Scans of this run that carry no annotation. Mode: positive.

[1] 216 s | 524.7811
86.102 -- 18
110.075 -- 27
120.083 -- 22
129.106 -- 45
136.079 -- 100
159.093 -- 10
169.137 -- 14
171.113 -- 8
171.151 -- 71
172.153 -- 13
173.094 -- 14
173.130 -- 12
183.152 -- 12
185.091 -- 8
185.167 -- 13
187.108 -- 10
197.131 -- 12
199.145 -- 88
199.181 -- 10
200.149 -- 16
201.124 -- 23
211.146 -- 14
213.122 -- 16
213.161 -- 8
219.150 -- 16
247.145 -- 9
261.130 -- 11
279.136 -- 14
341.212 -- 8
344.183 -- 41
344.684 -- 15
362.207 -- 18
404.220 -- 13
425.716 -- 15
426.220 -- 10
522.307 -- 36

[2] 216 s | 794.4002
120.083 -- 4
201.125 -- 3
213.161 -- 2
215.138 -- 3
229.155 -- 3
256.163 -- 3
262.115 -- 6
300.191 -- 3
325.191 -- 3
353.213 -- 5
392.218 -- 3
442.195 -- 3
471.256 -- 29
472.255 -- 2
539.177 -- 3
539.250 -- 100
540.253 -- 36
541.255 -- 6
584.344 -- 2
613.344 -- 2
651.378 -- 7
652.325 -- 3
790.421 -- 3
791.436 -- 4
792.376 -- 3
792.442 -- 3
794.410 -- 42

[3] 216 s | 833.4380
101.076 -- 9
136.078 -- 7
183.150 -- 17
189.123 -- 6
211.145 -- 38
272.122 -- 4
279.132 -- 12
292.126 -- 7
307.129 -- 21
308.128 -- 4
324.229 -- 18
325.232 -- 4
339.201 -- 12
397.170 -- 4
399.258 -- 100
400.263 -- 19
407.265 -- 7
413.275 -- 15
414.277 -- 4
420.188 -- 9
435.186 -- 41
435.257 -- 5
436.189 -- 10
452.285 -- 4
507.229 -- 4
509.305 -- 8
510.305 -- 5
527.320 -- 15
532.240 -- 6
617.322 -- 4
645.325 -- 18
646.328 -- 6
743.406 -- 4
758.408 -- 19
759.414 -- 7
833.448 -- 23

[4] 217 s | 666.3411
86.102 -- 13
129.107 -- 12
136.079 -- 10
169.098 -- 10
173.132 -- 13
175.093 -- 21
175.119 -- 12
183.150 -- 16
185.165 -- 13
203.085 -- 43
211.145 -- 10
213.160 -- 9
216.098 -- 8
226.082 -- 12
233.062 -- 11
244.094 -- 25
332.126 -- 39
333.129 -- 9
347.101 -- 17
401.149 -- 14
418.177 -- 12
418.207 -- 9
435.233 -- 100
436.234 -- 26
443.762 -- 24
444.262 -- 22
446.169 -- 48
447.172 -- 16
500.786 -- 12
526.195 -- 9
543.217 -- 9
563.293 -- 47
564.295 -- 17
565.300 -- 8
664.367 -- 7
666.344 -- 36

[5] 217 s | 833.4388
101.075 -- 16
136.079 -- 12
183.150 -- 20
189.126 -- 6
203.137 -- 6
211.145 -- 50
212.147 -- 6
226.116 -- 5
228.133 -- 8
243.139 -- 6
257.124 -- 8
272.125 -- 8
279.133 -- 19
280.137 -- 6
292.127 -- 14
294.180 -- 6
307.128 -- 36
324.228 -- 23
339.200 -- 18
399.258 -- 100
400.261 -- 30
407.267 -- 10
413.275 -- 25
414.279 -- 9
420.190 -- 12
421.191 -- 6
435.187 -- 43
436.191 -- 10
509.307 -- 9
527.315 -- 12
532.246 -- 11
645.323 -- 14
646.319 -- 9
744.401 -- 5
758.406 -- 18
833.443 -- 24

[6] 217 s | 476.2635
84.087 -- 26
86.101 -- 74
110.075 -- 60
120.085 -- 58
129.106 -- 100
132.106 -- 75
136.079 -- 55
156.080 -- 42
157.137 -- 24
159.094 -- 39
169.103 -- 15
173.094 -- 19
173.129 -- 18
183.150 -- 37
185.131 -- 21
185.167 -- 38
186.128 -- 17
187.144 -- 24
197.125 -- 16
199.110 -- 19
201.126 -- 37
203.142 -- 33
211.147 -- 15
213.159 -- 15
215.139 -- 28
223.157 -- 15
226.118 -- 15
231.096 -- 17
243.138 -- 30
244.131 -- 22
245.187 -- 17
251.151 -- 25
263.138 -- 30
392.160 -- 22
409.181 -- 63
410.180 -- 22

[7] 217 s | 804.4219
120.084 -- 13
129.106 -- 15
136.077 -- 11
165.105 -- 14
169.099 -- 43
185.091 -- 11
185.163 -- 12
212.102 -- 13
216.099 -- 35
226.119 -- 11
240.134 -- 19
244.130 -- 20
268.162 -- 11
276.134 -- 48
277.135 -- 17
314.205 -- 100
315.157 -- 11
315.212 -- 23
345.137 -- 16
372.151 -- 11
400.220 -- 14
401.234 -- 41
404.191 -- 45
405.210 -- 82
406.214 -- 28
473.217 -- 12
491.227 -- 49
492.227 -- 21
519.253 -- 13
529.296 -- 11
551.275 -- 14
568.305 -- 14
639.344 -- 17
659.312 -- 15
802.426 -- 13
804.421 -- 72

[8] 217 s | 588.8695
86.101 -- 13
120.082 -- 14
129.105 -- 21
130.090 -- 7
136.080 -- 7
147.115 -- 26
157.137 -- 11
169.136 -- 79
170.139 -- 11
173.131 -- 9
185.131 -- 9
187.145 -- 18
197.130 -- 100
198.133 -- 10
199.181 -- 11
200.140 -- 7
201.125 -- 16
214.157 -- 8
215.138 -- 7
217.133 -- 7
228.134 -- 10
242.151 -- 8
245.128 -- 11
260.196 -- 12
294.179 -- 11
350.172 -- 24
470.330 -- 14
490.803 -- 9
491.308 -- 9
521.308 -- 7
539.336 -- 74
539.838 -- 43
540.339 -- 22
540.846 -- 7
557.365 -- 9
588.870 -- 51

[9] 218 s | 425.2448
86.101 -- 14
103.060 -- 10
104.057 -- 9
110.076 -- 76
113.073 -- 8
120.085 -- 41
129.105 -- 35
130.053 -- 9
136.078 -- 100
137.082 -- 10
146.120 -- 34
156.075 -- 8
158.100 -- 12
166.086 -- 13
169.136 -- 35
179.074 -- 16
196.100 -- 19
197.128 -- 14
203.122 -- 27
221.104 -- 12
227.103 -- 8
235.140 -- 22
249.097 -- 8
251.104 -- 28
253.168 -- 55
254.163 -- 8
263.120 -- 11
263.136 -- 15
267.107 -- 15
270.192 -- 43
341.258 -- 9
355.207 -- 10
369.261 -- 24
370.257 -- 12
378.144 -- 10
412.302 -- 16

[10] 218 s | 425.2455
86.100 -- 15
110.075 -- 81
120.084 -- 22
129.105 -- 16
136.078 -- 100
137.080 -- 8
146.121 -- 40
158.101 -- 11
166.091 -- 7
169.136 -- 22
179.073 -- 7
185.100 -- 9
196.098 -- 9
197.128 -- 12
201.122 -- 19
203.124 -- 28
211.146 -- 9
227.108 -- 10
233.089 -- 9
235.118 -- 14
235.146 -- 13
243.136 -- 10
249.095 -- 11
251.102 -- 30
252.109 -- 9
253.167 -- 36
261.145 -- 9
267.108 -- 12
270.191 -- 35
279.096 -- 10
341.266 -- 16
356.146 -- 7
368.272 -- 10
369.257 -- 16
396.147 -- 10
412.304 -- 14

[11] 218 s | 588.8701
84.050 -- 12
86.103 -- 30
120.085 -- 19
129.106 -- 40
136.080 -- 31
147.115 -- 21
157.138 -- 13
159.089 -- 11
169.135 -- 100
171.114 -- 12
173.130 -- 12
185.131 -- 18
185.164 -- 12
187.147 -- 30
197.129 -- 84
198.131 -- 13
201.123 -- 17
213.124 -- 18
213.156 -- 15
215.138 -- 19
228.137 -- 14
229.122 -- 18
229.156 -- 11
245.130 -- 13
260.196 -- 15
268.163 -- 12
286.178 -- 18
294.178 -- 16
325.187 -- 14
350.168 -- 34
470.332 -- 13
539.337 -- 57
539.840 -- 30
540.337 -- 23
557.357 -- 13
588.871 -- 46

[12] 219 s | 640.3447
86.100 -- 36
120.085 -- 63
129.104 -- 47
136.079 -- 52
147.080 -- 53
169.136 -- 28
173.129 -- 21
183.147 -- 26
185.129 -- 23
185.168 -- 42
211.148 -- 30
213.124 -- 25
213.161 -- 21
215.140 -- 35
217.137 -- 31
228.139 -- 25
229.121 -- 23
229.152 -- 37
235.106 -- 26
242.076 -- 50
242.153 -- 26
244.129 -- 26
245.114 -- 88
260.085 -- 96
262.115 -- 24
302.133 -- 92
303.132 -- 64
331.126 -- 100
342.240 -- 33
475.292 -- 25
475.790 -- 21
498.254 -- 93
637.364 -- 47
637.872 -- 40
638.312 -- 21
638.367 -- 40

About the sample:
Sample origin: Mus musculus
Mass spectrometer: maXis 4G
Preparation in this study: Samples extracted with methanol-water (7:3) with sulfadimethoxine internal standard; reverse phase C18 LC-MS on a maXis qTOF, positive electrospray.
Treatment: taurocholic acid gavage
Material: stomach
Extract: methanol-water (7:3)
Data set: Bile acids gavage experiment
Tags: bile acids, mice
